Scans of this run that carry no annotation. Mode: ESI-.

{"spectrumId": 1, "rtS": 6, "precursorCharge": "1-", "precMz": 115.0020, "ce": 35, "moz": [59.0122,68.9942,71.0123,71.0487,81.9466,115.0025], "y": [38,82,999,92,42,64]}

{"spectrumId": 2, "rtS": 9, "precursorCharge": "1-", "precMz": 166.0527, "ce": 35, "moz": [68.9942,79.9557,80.9635,122.9657,166.0526], "y": [43,341,30,13,999]}

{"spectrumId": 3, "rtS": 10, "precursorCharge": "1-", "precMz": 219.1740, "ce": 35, "moz": [219.0907,219.1149,219.1741,219.2102,219.2687], "y": [12,5,999,9,8]}

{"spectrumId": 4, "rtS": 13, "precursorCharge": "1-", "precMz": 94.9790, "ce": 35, "moz": [76.9684,94.9789], "y": [999,900]}

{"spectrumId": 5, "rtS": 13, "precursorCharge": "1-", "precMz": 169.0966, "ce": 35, "moz": [71.0122,82.0283,111.8407,125.0950,125.1072,169.0965], "y": [61,36,24,54,22,999]}

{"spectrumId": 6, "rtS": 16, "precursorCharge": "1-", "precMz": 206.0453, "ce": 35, "moz": [79.9556,166.0526], "y": [84,999]}

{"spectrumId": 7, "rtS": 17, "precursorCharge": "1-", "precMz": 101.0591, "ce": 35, "moz": [56.9943,60.9916,61.9867,73.0278,99.0411,101.0591], "y": [999,607,111,22,59,824]}

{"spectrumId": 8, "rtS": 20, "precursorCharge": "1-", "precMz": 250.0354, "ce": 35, "moz": [79.9557,166.0526], "y": [27,999]}

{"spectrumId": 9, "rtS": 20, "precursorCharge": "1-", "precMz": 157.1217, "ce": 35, "moz": [90.9698,97.0632,113.0593,157.1218], "y": [170,28,164,999]}

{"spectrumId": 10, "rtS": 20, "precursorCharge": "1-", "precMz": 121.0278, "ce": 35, "moz": [65.0969,79.9555,83.0792,87.9400,93.0329,121.0279], "y": [80,174,89,82,260,999]}

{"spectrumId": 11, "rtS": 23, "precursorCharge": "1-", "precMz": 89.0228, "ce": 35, "moz": [62.7136,69.6368,73.0098,78.6928,89.0228], "y": [44,43,78,50,999]}

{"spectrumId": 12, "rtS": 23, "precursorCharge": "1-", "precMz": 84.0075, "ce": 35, "moz": [50.6450,51.3086,54.2756,57.8045,59.5661,67.1828,67.8621,76.1474], "y": [878,939,990,816,921,919,920,999]}

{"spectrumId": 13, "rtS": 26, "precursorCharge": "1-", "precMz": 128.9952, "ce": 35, "moz": [58.9923,68.9942,82.9041,85.0277,122.9844,128.9951], "y": [762,733,26,106,30,999]}

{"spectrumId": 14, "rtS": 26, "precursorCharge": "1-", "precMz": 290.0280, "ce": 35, "moz": [56.3001,59.5403,72.4458,78.7137,91.2427,152.6068,155.2848,166.0526,185.4502,190.7255,193.5546], "y": [56,60,64,61,82,74,76,999,80,80,73]}

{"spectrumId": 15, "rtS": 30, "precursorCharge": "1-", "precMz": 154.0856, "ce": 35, "moz": [63.9049,85.0028,127.0245,154.0858], "y": [65,110,199,999]}

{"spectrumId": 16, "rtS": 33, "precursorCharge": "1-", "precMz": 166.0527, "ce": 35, "moz": [68.9941,79.9557,80.9635,122.9658,166.0526], "y": [47,336,27,14,999]}

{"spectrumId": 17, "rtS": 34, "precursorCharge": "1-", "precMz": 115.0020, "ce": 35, "moz": [67.0122,68.9942,71.0122,71.0489,87.0549,115.0025], "y": [32,89,999,73,41,110]}

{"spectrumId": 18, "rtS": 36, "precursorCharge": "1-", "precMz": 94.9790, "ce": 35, "moz": [76.9684,94.9789], "y": [999,889]}

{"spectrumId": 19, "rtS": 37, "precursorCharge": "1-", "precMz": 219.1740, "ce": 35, "moz": [219.0939,219.1156,219.1740,219.2190,219.2663], "y": [10,8,999,11,11]}

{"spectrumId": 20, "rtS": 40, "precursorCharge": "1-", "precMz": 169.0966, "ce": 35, "moz": [63.0475,71.0122,81.9512,125.0951,169.0964], "y": [20,75,29,63,999]}

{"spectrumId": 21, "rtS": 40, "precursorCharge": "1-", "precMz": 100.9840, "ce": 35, "moz": [56.9943,60.9916,61.9868,99.0411], "y": [999,554,26,52]}

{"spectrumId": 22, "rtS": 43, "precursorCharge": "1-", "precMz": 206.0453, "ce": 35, "moz": [79.9556,166.0526], "y": [63,999]}

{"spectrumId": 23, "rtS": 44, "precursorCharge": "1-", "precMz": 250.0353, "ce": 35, "moz": [79.9559,166.0526], "y": [23,999]}

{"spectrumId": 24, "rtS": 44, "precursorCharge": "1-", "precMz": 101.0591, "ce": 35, "moz": [56.9943,60.9915,61.9868,73.0279,99.0410,101.0591], "y": [999,609,97,36,60,863]}

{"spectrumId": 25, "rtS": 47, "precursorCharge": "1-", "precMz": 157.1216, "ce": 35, "moz": [90.9695,113.0593,157.1218], "y": [161,126,999]}

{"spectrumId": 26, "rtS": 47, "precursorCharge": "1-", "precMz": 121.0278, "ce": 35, "moz": [70.9553,79.9557,93.0331,94.9917,121.0277], "y": [90,166,139,120,999]}

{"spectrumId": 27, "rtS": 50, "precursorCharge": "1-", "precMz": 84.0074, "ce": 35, "moz": [55.2499,57.1971,58.1888,76.9146,81.5069], "y": [623,758,633,719,999]}

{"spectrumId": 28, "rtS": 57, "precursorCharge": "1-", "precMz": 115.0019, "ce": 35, "moz": [54.0748,59.0124,60.9915,72.9680,73.0279,74.0232,99.0072,99.9239], "y": [49,73,999,291,577,68,69,104]}

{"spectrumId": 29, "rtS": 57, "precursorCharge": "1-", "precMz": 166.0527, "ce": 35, "moz": [68.9941,79.9557,80.9635,122.9655,166.0526], "y": [49,346,32,11,999]}

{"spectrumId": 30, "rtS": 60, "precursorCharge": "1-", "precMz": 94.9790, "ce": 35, "moz": [76.9684,94.9789], "y": [999,845]}

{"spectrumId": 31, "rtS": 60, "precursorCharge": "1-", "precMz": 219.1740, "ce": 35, "moz": [219.0790,219.1741,219.2099,219.2570], "y": [8,999,10,11]}

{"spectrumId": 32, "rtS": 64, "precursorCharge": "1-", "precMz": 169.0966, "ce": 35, "moz": [56.9303,66.0334,71.0121,81.9520,91.9480,99.1367,125.0953,140.0704,142.1225,169.0965], "y": [16,19,63,23,17,17,68,23,24,999]}

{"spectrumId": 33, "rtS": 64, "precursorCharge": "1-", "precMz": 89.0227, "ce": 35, "moz": [73.0096,74.0883,89.0227], "y": [77,48,999]}

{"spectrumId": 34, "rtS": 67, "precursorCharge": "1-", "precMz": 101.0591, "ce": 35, "moz": [56.9943,60.9916,61.9868,73.0279,99.0409,101.0591], "y": [999,548,90,29,57,753]}

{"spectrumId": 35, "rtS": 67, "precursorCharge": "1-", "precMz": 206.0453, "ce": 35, "moz": [79.9557,166.0527], "y": [70,999]}

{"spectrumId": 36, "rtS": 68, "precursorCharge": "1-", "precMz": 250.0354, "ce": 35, "moz": [79.9560,166.0527], "y": [32,999]}

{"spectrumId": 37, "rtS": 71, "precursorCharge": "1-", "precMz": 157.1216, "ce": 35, "moz": [90.9697,113.0592,113.0955,146.9825,157.1218], "y": [159,126,28,27,999]}

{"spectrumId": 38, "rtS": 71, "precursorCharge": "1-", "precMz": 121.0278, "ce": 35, "moz": [79.9557,93.0328,94.9116,94.9914,121.0278], "y": [114,209,67,99,999]}

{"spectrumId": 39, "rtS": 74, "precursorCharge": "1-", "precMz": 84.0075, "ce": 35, "moz": [54.9145,61.9079,63.2490,63.5348], "y": [887,999,947,885]}

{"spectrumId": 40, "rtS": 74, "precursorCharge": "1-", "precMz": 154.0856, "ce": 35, "moz": [51.3818,74.1270,110.0594,127.0242,127.4899,127.5410,154.0859], "y": [74,76,114,221,84,101,999]}

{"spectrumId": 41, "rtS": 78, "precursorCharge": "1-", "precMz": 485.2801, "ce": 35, "moz": [53.9184,53.9213,485.2801], "y": [11,49,999]}

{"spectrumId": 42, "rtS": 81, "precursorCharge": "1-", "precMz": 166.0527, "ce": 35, "moz": [68.9942,79.9557,80.9636,166.0527], "y": [62,348,32,999]}

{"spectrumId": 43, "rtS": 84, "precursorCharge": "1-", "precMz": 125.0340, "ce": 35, "moz": [55.4240,67.5388,75.7600,79.3525,85.0413,91.2401,91.2449,117.0936], "y": [458,407,507,565,510,999,856,548]}

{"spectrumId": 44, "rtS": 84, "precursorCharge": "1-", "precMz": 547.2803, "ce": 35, "moz": [53.9213,485.2800], "y": [48,999]}

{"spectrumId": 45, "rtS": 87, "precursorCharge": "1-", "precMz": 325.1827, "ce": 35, "moz": [183.0104,325.1829], "y": [79,999]}

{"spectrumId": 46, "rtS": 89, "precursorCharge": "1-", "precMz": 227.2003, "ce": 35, "moz": [227.1181,227.1634,227.2003,227.2482], "y": [8,12,999,7]}

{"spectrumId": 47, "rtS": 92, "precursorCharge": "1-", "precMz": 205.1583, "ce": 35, "moz": [205.0870,205.1268,205.1582,205.1989,205.2406], "y": [10,14,999,11,12]}

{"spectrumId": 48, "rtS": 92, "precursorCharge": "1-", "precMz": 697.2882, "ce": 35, "moz": [60.9916,78.9574,297.1248,367.1664], "y": [999,29,44,30]}

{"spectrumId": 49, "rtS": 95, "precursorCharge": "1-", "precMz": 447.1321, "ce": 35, "moz": [78.9574,148.9993,158.9235,179.0101,225.0061,417.1219,447.1318], "y": [48,35,6,10,12,10,999]}

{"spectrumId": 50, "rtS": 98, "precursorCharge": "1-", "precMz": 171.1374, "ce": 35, "moz": [96.9586,171.1374], "y": [10,999]}

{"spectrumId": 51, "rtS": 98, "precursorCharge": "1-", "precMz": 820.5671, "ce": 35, "moz": [78.9574,122.9834,124.9992,127.0745,152.9941,163.0148,179.0097,181.0254,195.1373,253.2161,254.2192,255.2315,256.2349,279.2318,281.2471,282.2505,283.2589], "y": [228,24,499,21,105,79,78,24,21,58,25,999,22,25,931,33,24]}

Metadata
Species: Mus musculus
MS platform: Thermo Q Exactive Orbitrap
Sample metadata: genotype: wild type dam; health: normal pregnancy (euglycemic); material: fetal brain; treatment: 13C-glucose infusion of dam for 3 hours; time: embryonic day 12
Title: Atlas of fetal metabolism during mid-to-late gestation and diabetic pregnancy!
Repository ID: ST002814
